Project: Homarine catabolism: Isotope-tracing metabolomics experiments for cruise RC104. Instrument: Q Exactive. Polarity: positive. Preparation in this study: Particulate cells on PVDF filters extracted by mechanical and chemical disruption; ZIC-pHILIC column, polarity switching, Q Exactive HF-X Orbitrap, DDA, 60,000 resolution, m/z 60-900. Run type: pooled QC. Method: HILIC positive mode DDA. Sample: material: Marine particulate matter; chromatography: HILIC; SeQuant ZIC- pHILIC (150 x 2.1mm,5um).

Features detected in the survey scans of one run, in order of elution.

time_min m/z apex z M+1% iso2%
24.69 634.851 1.5e5 - - -
24.69 561.828 1.4e5 - - -
24.69 238.067 1.1e5 - - -
24.69 105.988 1.0e5 - - -
24.70 800.811 2.4e6 1 13 -
24.70 705.838 2.0e6 1 14 -
24.70 674.838 1.6e6 - - -
24.70 508.846 1.0e6 - - -
24.70 738.811 7.9e5 1 13 -
24.70 658.774 4.4e5 - - -
24.70 696.820 3.4e5 - - -
24.70 717.331 2.5e5 - - -
24.70 780.802 2.5e5 - - -
24.70 571.850 2.1e5 - - -
24.70 237.075 2.0e5 - - -
24.70 790.823 1.6e5 - - -
24.70 833.784 1.5e5 - - -
24.70 549.366 1.5e5 - - -
24.70 455.864 1.4e5 - - -
24.70 602.349 1.2e5 - - -
24.70 129.090 1.0e5 - - -
24.70 667.792 9.5e4 - - -
24.70 866.757 7.7e4 - - -
24.71 873.803 7.4e5 1 17 -
24.71 466.841 2.6e5 - - -
24.71 832.313 2.5e5 - - -
24.71 843.304 2.4e5 - - -
24.71 634.820 1.6e5 - - -
24.71 497.855 1.6e5 - - -
24.71 812.303 1.3e5 - - -
24.71 550.837 1.3e5 - - -
24.71 697.321 9.6e4 - - -
24.73 716.829 3.1e6 - - -
24.73 105.043 1.1e6 - - -
24.73 354.895 2.8e5 - - -
24.73 147.998 2.2e5 - - -
24.73 128.926 2.1e5 - - -
24.73 185.115 1.5e5 - - -
24.73 813.774 1.3e5 - - -
24.73 770.814 1.2e5 - - -
24.75 862.812 1.0e6 - - -
24.75 633.850 3.7e5 - - -
24.75 129.333 3.3e5 - - -
24.75 801.313 2.5e5 - - -
24.75 435.855 2.5e5 - - -
24.75 707.811 2.5e5 - - -
24.75 426.868 8.5e4 - - -
24.75 824.765 7.6e4 - - -
24.75 73.532 7.6e4 - - -
24.76 789.821 1.3e6 - - -
24.76 758.820 1.3e6 1 17 -
24.76 590.856 1.2e6 - - -
24.76 822.794 6.1e5 - - -
24.76 614.810 5.9e5 1 12 -
24.76 853.793 4.6e5 1 20 -
24.76 706.340 4.2e5 - - -
24.76 413.860 2.8e5 - - -
24.76 506.874 2.8e5 - - -
24.76 864.784 2.8e5 - - -
24.76 665.820 2.7e5 - - -
24.76 844.775 2.1e5 - - -
24.76 675.840 2.0e5 - - -
24.76 854.295 2.0e5 - - -
24.76 444.873 1.1e5 - - -
24.76 771.783 1.1e5 - - -
24.76 128.975 8.5e4 - - -
24.77 570.847 1.8e6 - - -
24.77 698.793 4.8e5 1 15 -
24.77 559.856 4.6e5 - - -
24.77 277.098 2.8e5 1 19 -
24.77 804.757 2.2e5 - - -
24.77 539.847 2.0e5 - - -
24.77 728.321 1.8e5 - - -
24.77 519.837 1.4e5 - - -
24.77 87.056 1.2e5 - - -
24.77 729.793 1.0e5 - - -
24.77 213.939 9.7e4 - - -
24.77 739.312 9.1e4 - - -
24.77 455.845 8.2e4 - - -
24.79 95.050 1.0e6 - - -
24.79 884.794 9.3e5 1 13 -
24.79 831.812 9.2e5 - - -
24.79 685.829 7.5e5 - - -
24.79 581.838 2.4e5 - - -
24.79 770.312 1.9e5 - - -
24.79 742.757 1.1e5 - - -
24.79 129.030 1.1e5 - - -
24.79 572.806 8.3e4 - - -
24.80 842.803 9.7e5 - - -
24.80 759.322 3.2e5 - - -
24.80 633.349 2.4e5 - - -
24.80 623.829 2.1e5 - - -
24.81 636.792 4.6e5 - - -
24.81 664.850 3.1e5 - - -
24.81 128.980 2.0e5 - - -
24.81 652.856 1.7e5 - - -
24.83 128.575 3.5e5 - - -
24.83 718.833 1.7e5 - - -
24.83 538.376 1.7e5 2 53 -
24.83 128.936 8.0e4 - - -
24.83 736.838 7.7e4 - - -
24.83 128.876 7.1e4 - - -
24.84 95.049 9.3e5 - - -
24.84 760.793 3.0e5 - - -
24.84 128.970 1.0e5 - - -
24.84 655.330 9.9e4 - - -
24.84 605.792 8.3e4 - - -
24.86 128.972 8.5e4 - - -
24.86 602.849 8.3e4 - - -
24.88 672.835 7.6e4 - - -
24.97 95.050 1.1e6 - - -
